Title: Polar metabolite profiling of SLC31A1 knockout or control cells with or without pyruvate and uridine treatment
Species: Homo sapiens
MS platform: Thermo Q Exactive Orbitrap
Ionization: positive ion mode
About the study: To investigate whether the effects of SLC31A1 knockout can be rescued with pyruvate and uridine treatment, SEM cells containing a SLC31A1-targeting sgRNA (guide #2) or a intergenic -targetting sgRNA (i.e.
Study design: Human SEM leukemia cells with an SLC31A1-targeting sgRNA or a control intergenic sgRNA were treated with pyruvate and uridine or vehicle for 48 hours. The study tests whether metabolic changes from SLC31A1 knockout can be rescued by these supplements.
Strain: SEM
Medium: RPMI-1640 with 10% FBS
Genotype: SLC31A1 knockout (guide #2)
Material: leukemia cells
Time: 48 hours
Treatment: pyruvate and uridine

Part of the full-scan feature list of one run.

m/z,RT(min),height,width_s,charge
229.199,8.51,5.2e4,13,-
293.086,8.53,4.3e5,31,-
133.063,8.53,3.0e5,16,-
157.074,8.53,1.5e5,15,-
211.019,8.53,8.7e4,13,-
167.092,8.53,7.0e4,13,-
358.071,8.53,5.4e4,9,-
101.060,8.53,5.3e4,16,-
175.090,8.53,4.1e4,9,-
176.092,8.56,3.2e5,10,-
294.109,8.56,2.5e5,13,-
568.148,8.56,1.4e5,12,-
510.144,8.56,1.0e5,15,-
290.134,8.56,9.6e4,13,-
204.032,8.56,6.2e4,7,-
427.098,8.56,5.1e4,12,-
199.071,8.56,4.5e4,12,-
124.999,8.58,2.1e5,6,-
175.072,8.58,1.7e5,9,-
375.197,8.58,1.0e5,15,-
365.070,8.58,8.9e4,15,-
542.172,8.58,8.2e4,10,-
306.098,8.58,7.0e4,13,-
98.983,8.58,5.8e4,10,-
158.165,8.58,5.7e4,15,-
164.067,8.61,2.2e5,30,-
463.088,8.61,1.6e5,16,-
332.145,8.61,1.1e5,15,-
499.215,8.61,4.6e4,6,-
280.091,8.63,4.3e5,9,-
135.095,8.63,3.0e5,13,-
133.074,8.63,1.4e5,15,-
371.040,8.63,7.2e4,13,-
162.055,8.63,4.9e4,10,-
251.124,8.66,2.8e5,13,-
131.081,8.66,1.8e5,16,-
71.073,8.66,1.1e5,6,-
284.106,8.66,1.1e5,6,-
526.140,8.66,9.1e4,9,-
432.142,8.66,7.2e4,7,-
164.091,8.68,2.7e5,21,-
98.984,8.68,1.6e5,13,-
86.096,8.68,1.4e5,9,-
368.117,8.68,8.0e4,19,-
144.138,8.68,7.3e4,46,-
322.112,8.68,6.0e4,6,-
442.127,8.71,3.0e5,6,-
259.107,8.71,2.9e5,13,-
367.037,8.71,2.3e5,18,-
450.104,8.71,1.9e5,9,-
297.057,8.71,1.4e5,13,-
132.107,8.71,1.1e5,6,-
246.108,8.71,7.9e4,19,-
232.043,8.73,4.1e5,13,-
368.097,8.73,3.2e5,10,-
319.063,8.73,2.9e5,21,-
337.093,8.73,2.8e5,16,-
398.031,8.73,2.6e5,12,-
373.053,8.73,2.4e5,9,-
306.081,8.73,2.2e5,25,-
319.076,8.73,1.8e5,15,-
230.027,8.73,1.7e5,10,-
480.114,8.73,1.4e5,18,-
458.085,8.73,1.4e5,21,-
315.069,8.73,1.3e5,16,-
126.017,8.73,1.2e5,9,-
379.133,8.73,1.2e5,67,-
227.066,8.73,1.1e5,61,-
562.103,8.73,1.0e5,15,-
377.070,8.73,1.0e5,37,-
403.096,8.73,9.9e4,15,-
188.103,8.73,9.7e4,9,-
351.071,8.73,8.5e4,6,-
308.097,8.73,8.4e4,9,-
458.100,8.73,8.4e4,15,-
387.102,8.73,8.2e4,19,-
318.080,8.73,7.8e4,31,-
275.076,8.76,3.6e5,34,-
148.004,8.76,3.2e5,18,-
296.096,8.76,3.1e5,16,-
773.069,8.76,3.0e5,9,-
523.048,8.76,2.5e5,10,-
261.059,8.76,2.3e5,15,-
264.071,8.76,2.2e5,16,-
333.064,8.76,2.1e5,19,-
127.021,8.76,1.9e5,12,-
408.112,8.76,1.8e5,30,-
143.048,8.76,1.7e5,16,-
376.050,8.76,1.6e5,9,-
230.078,8.76,1.6e5,10,-
246.061,8.76,1.3e5,21,-
233.064,8.76,1.2e5,18,-
318.092,8.76,1.2e5,13,-
447.111,8.76,1.2e5,28,-
290.086,8.76,1.2e5,10,-
285.058,8.76,1.0e5,13,-
378.102,8.76,9.9e4,12,-
775.066,8.76,9.1e4,7,-
320.096,8.76,9.0e4,12,-
365.106,8.76,8.7e4,81,-
178.071,8.78,4.1e5,16,-
501.065,8.78,3.4e5,7,-
324.091,8.78,2.9e5,44,-
168.011,8.78,2.8e5,13,-
156.029,8.78,2.1e5,22,-
405.099,8.78,1.9e5,40,-
314.107,8.78,1.7e5,22,-
611.081,8.78,1.7e5,16,-
267.118,8.78,1.6e5,41,-
279.070,8.78,1.4e5,12,-
253.032,8.78,1.4e5,7,-
307.065,8.78,1.4e5,18,-
387.034,8.78,1.2e5,6,-
736.097,8.78,1.2e5,10,-
626.075,8.78,1.1e5,6,-
436.107,8.78,1.1e5,19,-
282.081,8.78,8.6e4,18,-
190.050,8.78,8.4e4,42,-
368.080,8.80,4.2e5,16,-
377.086,8.80,3.8e5,19,-
486.071,8.80,3.5e5,19,-
199.021,8.80,3.1e5,15,-
351.009,8.80,2.9e5,12,-
291.068,8.80,2.8e5,21,-
249.060,8.80,2.6e5,15,-
374.129,8.80,2.5e5,9,-
208.081,8.80,2.2e5,31,-
237.006,8.80,1.8e5,13,-
149.064,8.80,1.7e5,22,-
284.097,8.80,1.7e5,22,-
312.092,8.80,1.6e5,24,-
201.051,8.80,1.3e5,6,-
414.058,8.80,1.3e5,15,-
424.107,8.80,1.2e5,43,-
159.029,8.80,1.1e5,10,-
273.018,8.80,8.9e4,10,-
373.036,8.80,8.9e4,12,-
358.084,8.80,8.7e4,12,-
382.041,8.83,3.5e5,24,-
218.066,8.83,2.6e5,18,-
433.107,8.83,2.5e5,16,-
255.016,8.83,1.9e5,13,-
405.207,8.83,1.6e5,12,-
176.055,8.83,1.5e5,16,-
234.061,8.83,1.5e5,24,-
108.011,8.83,1.5e5,12,-
276.998,8.83,1.3e5,16,-
430.062,8.83,1.3e5,16,-
758.073,8.83,1.0e5,7,-
486.143,8.83,9.7e4,10,-
316.058,8.83,8.6e4,13,-
388.086,8.83,8.2e4,12,-
423.123,8.83,6.6e4,22,-
72.080,8.85,4.3e5,7,-
248.076,8.85,3.9e5,25,-
98.984,8.85,2.7e5,9,-
97.026,8.85,2.6e5,10,-
248.035,8.85,2.4e5,9,-
206.066,8.85,2.3e5,15,-
400.143,8.85,1.8e5,18,-
442.117,8.85,1.8e5,10,-
598.098,8.85,1.5e5,7,-
405.112,8.85,1.4e5,21,-
279.090,8.85,1.3e5,19,-
584.067,8.85,1.3e5,12,-
92.016,8.85,1.2e5,10,-
338.085,8.85,1.2e5,33,-
435.018,8.85,1.2e5,13,-
113.023,8.85,1.1e5,22,-
460.053,8.85,1.0e5,39,-
205.082,8.85,9.5e4,16,-
219.061,8.85,9.4e4,10,-
421.107,8.85,9.1e4,15,-
146.980,8.85,8.6e4,49,-
366.101,8.85,7.1e4,18,-
428.138,8.88,2.6e5,36,-
95.013,8.88,2.3e5,21,-
288.069,8.88,2.1e5,13,-
531.092,8.88,1.6e5,13,-
87.016,8.88,1.4e5,9,-
695.127,8.88,1.4e5,9,-
137.059,8.88,1.2e5,6,-
127.039,8.88,9.9e4,19,-
182.058,8.88,9.3e4,6,-
213.160,8.88,8.4e4,130,-
244.081,8.88,8.2e4,13,-
112.023,8.88,8.2e4,9,-
243.049,8.88,7.9e4,9,-
379.085,8.90,3.1e5,22,-
399.011,8.90,2.4e5,24,-
394.077,8.90,2.2e5,19,-
289.054,8.90,2.0e5,33,-
258.054,8.90,1.9e5,28,-
406.096,8.90,9.9e4,18,-
229.118,8.90,8.9e4,27,-
375.051,8.90,8.5e4,12,-
404.128,8.90,8.4e4,69,-
308.096,8.90,7.8e4,6,-
147.069,8.93,3.6e5,10,-
370.050,8.93,2.6e5,21,-
270.054,8.93,1.6e5,16,-
197.056,8.93,1.2e5,27,-
485.074,8.93,1.2e5,18,-
320.060,8.93,1.1e5,12,-
311.050,8.93,1.1e5,10,-
449.089,8.93,9.9e4,15,-
216.050,8.93,7.9e4,30,-
331.112,8.93,6.2e4,12,-
147.028,8.95,3.5e5,7,-
85.048,8.95,2.9e5,16,-
693.130,8.95,1.6e5,30,-
368.117,8.95,8.6e4,6,-
381.101,8.95,8.4e4,41,-
433.329,8.95,8.0e4,37,-
363.091,8.98,4.1e5,27,-
375.039,8.98,3.9e5,24,1
339.069,8.98,2.2e5,41,-
85.052,8.98,1.9e5,13,-
85.028,8.98,1.7e5,18,-
414.123,8.98,1.5e5,39,-
391.017,8.98,1.3e5,25,-
327.070,8.98,1.3e5,19,-
447.072,8.98,1.0e5,9,-
200.068,8.98,9.8e4,9,-
168.085,8.98,8.0e4,28,-
177.066,8.98,7.8e4,34,-
172.073,8.98,7.8e4,10,-
158.045,8.98,7.5e4,24,-
361.074,8.98,7.2e4,25,-
416.066,9.00,4.1e5,27,1
158.154,9.00,3.5e5,19,-
848.125,9.00,2.6e5,12,1
410.072,9.00,2.0e5,24,-
789.123,9.00,1.7e5,7,-
102.128,9.00,1.7e5,44,-
178.123,9.00,1.7e5,12,-
507.125,9.00,1.2e5,13,-
173.092,9.00,1.0e5,16,-
279.158,9.00,8.9e4,41,-
329.048,9.00,8.3e4,21,-
73.028,9.00,7.9e4,10,-
75.031,9.00,7.2e4,10,-
73.790,9.03,2.9e5,10,-
281.061,9.03,2.3e5,40,-
429.058,9.03,1.9e5,21,-
539.171,9.03,1.4e5,10,-
80.049,9.03,1.2e5,10,-
420.318,9.03,1.1e5,36,-
166.097,9.03,1.1e5,37,-
381.112,9.03,9.2e4,24,-
73.789,9.03,9.2e4,13,-
73.901,9.03,8.1e4,9,-
103.058,9.03,6.8e4,9,-
74.023,9.05,3.7e5,12,-
130.011,9.05,3.6e5,15,-
147.125,9.05,2.8e5,10,-
130.034,9.05,1.2e5,13,-
209.044,9.05,1.0e5,15,-
364.097,9.05,9.3e4,22,-
130.061,9.05,8.7e4,12,-
225.039,9.05,8.1e4,21,-
331.063,9.05,7.0e4,13,-
88.039,9.08,3.7e5,13,-
245.076,9.08,3.4e5,18,-
157.061,9.08,3.0e5,12,-
321.079,9.08,1.3e5,33,-
190.118,9.08,1.3e5,16,-
230.066,9.08,1.1e5,27,-
362.107,9.08,9.6e4,27,-
400.097,9.08,9.3e4,13,-
285.060,9.08,8.8e4,18,-
115.050,9.08,8.4e4,28,-
151.096,9.08,7.4e4,19,-
127.050,9.08,7.0e4,7,-
239.066,9.10,3.7e5,15,-
543.167,9.10,3.3e5,12,1
134.058,9.10,3.1e5,12,-
569.144,9.10,2.0e5,16,-
492.114,9.10,1.8e5,15,-
457.129,9.10,1.8e5,12,-
301.113,9.10,1.4e5,12,-
235.634,9.10,1.3e5,10,-
309.092,9.10,1.1e5,9,-
231.061,9.10,1.0e5,9,-
409.096,9.10,9.1e4,25,-
253.092,9.10,8.6e4,18,-
258.060,9.10,7.8e4,18,-
299.072,9.10,7.0e4,19,-
134.069,9.10,6.0e4,9,-
133.056,9.12,2.4e5,16,-
339.102,9.12,1.7e5,30,-
254.087,9.12,1.4e5,12,-
308.097,9.12,9.8e4,19,-
171.029,9.12,9.8e4,21,-
449.068,9.12,8.8e4,19,-
199.071,9.12,7.6e4,10,-
290.086,9.12,7.2e4,13,-
157.134,9.12,6.0e4,13,-
190.071,9.15,3.9e5,15,-
301.052,9.15,2.5e5,16,-
410.128,9.15,1.9e5,28,-
369.052,9.15,1.5e5,25,-
91.058,9.15,1.2e5,15,-
317.047,9.15,1.1e5,10,-
248.035,9.15,8.6e4,7,-
277.074,9.15,8.5e4,7,-
269.106,9.15,8.4e4,46,-
345.042,9.15,7.5e4,10,-
233.065,9.15,7.0e4,18,-
229.082,9.17,4.2e5,13,-
473.118,9.17,3.2e5,13,-
340.086,9.17,2.3e5,15,-
200.055,9.17,1.8e5,22,-
127.039,9.17,1.7e5,13,-
363.052,9.17,1.5e5,18,-
333.065,9.17,1.3e5,19,-
401.069,9.17,1.1e5,7,-
346.112,9.17,1.1e5,22,-
305.086,9.17,9.9e4,25,-
407.128,9.17,9.2e4,7,-
267.097,9.17,7.6e4,16,-
449.103,9.17,7.4e4,13,-
211.071,9.17,7.4e4,18,-
323.144,9.17,7.1e4,13,-
480.133,9.17,6.9e4,19,-
304.084,9.17,6.1e4,12,-
275.107,9.17,4.9e4,16,-
144.066,9.20,3.3e5,22,-
238.092,9.20,2.6e5,25,-
164.055,9.20,2.3e5,16,-
316.063,9.20,1.8e5,9,-
358.123,9.20,1.7e5,28,-
431.078,9.20,1.1e5,67,-
170.045,9.20,1.0e5,10,-
350.107,9.20,9.6e4,16,-
168.065,9.20,9.2e4,27,-
232.101,9.20,8.6e4,16,-
447.072,9.20,8.3e4,12,-
332.096,9.20,8.1e4,7,-
132.102,9.20,5.4e4,13,-
304.102,9.20,5.4e4,15,-
290.098,9.22,2.4e5,13,-
373.074,9.22,1.1e5,50,-
184.108,9.22,1.0e5,40,-
449.089,9.22,9.1e4,19,-
263.124,9.22,7.9e4,10,-
421.107,9.22,7.5e4,13,-
246.060,9.22,7.4e4,13,-
320.097,9.22,6.4e4,13,-
323.107,9.25,2.5e5,19,-
133.069,9.25,2.3e5,6,-
407.080,9.25,1.7e5,15,-
333.106,9.25,1.0e5,6,-
190.082,9.25,9.9e4,15,-
185.056,9.25,8.8e4,7,-
359.059,9.25,8.8e4,12,-
120.044,9.25,6.0e4,15,-
196.060,9.27,1.8e5,12,-
230.113,9.27,1.1e5,24,-
128.071,9.27,9.1e4,18,-
427.098,9.27,8.5e4,12,-
389.070,9.27,8.0e4,21,-
270.054,9.27,7.8e4,21,-
88.112,9.27,7.1e4,10,-
318.080,9.27,6.4e4,16,-
100.076,9.27,6.1e4,13,-
347.095,9.30,2.6e5,13,-
181.097,9.30,1.7e5,30,-
365.126,9.30,1.2e5,24,-
144.077,9.30,1.1e5,22,-
143.154,9.30,1.1e5,104,-
126.055,9.30,7.9e4,33,-
130.034,9.30,7.9e4,15,-
508.109,9.32,3.8e5,13,1
227.114,9.32,1.4e5,10,-
101.060,9.32,1.3e5,18,-
412.040,9.32,1.1e5,12,-
528.156,9.32,1.0e5,7,-
309.226,9.32,6.6e4,10,-
447.111,9.32,5.6e4,15,-
537.041,9.35,3.5e5,22,-
130.010,9.35,2.7e5,9,-
346.062,9.35,1.2e5,25,-
371.040,9.35,1.1e5,18,-
144.138,9.35,1.0e5,28,-
554.132,9.35,9.9e4,13,-
365.069,9.35,9.2e4,13,-
79.043,9.35,7.4e4,12,-
132.056,9.35,6.9e4,12,-
512.160,9.35,6.5e4,12,-
85.028,9.37,2.1e5,12,-
146.165,9.37,1.5e5,46,-
494.150,9.37,1.3e5,10,-
85.052,9.37,1.2e5,9,-
189.087,9.37,1.2e5,25,-
574.158,9.37,1.1e5,13,-
80.049,9.37,1.1e5,21,-
226.038,9.37,1.0e5,9,-
89.055,9.37,9.7e4,10,-
205.191,9.37,7.8e4,33,-
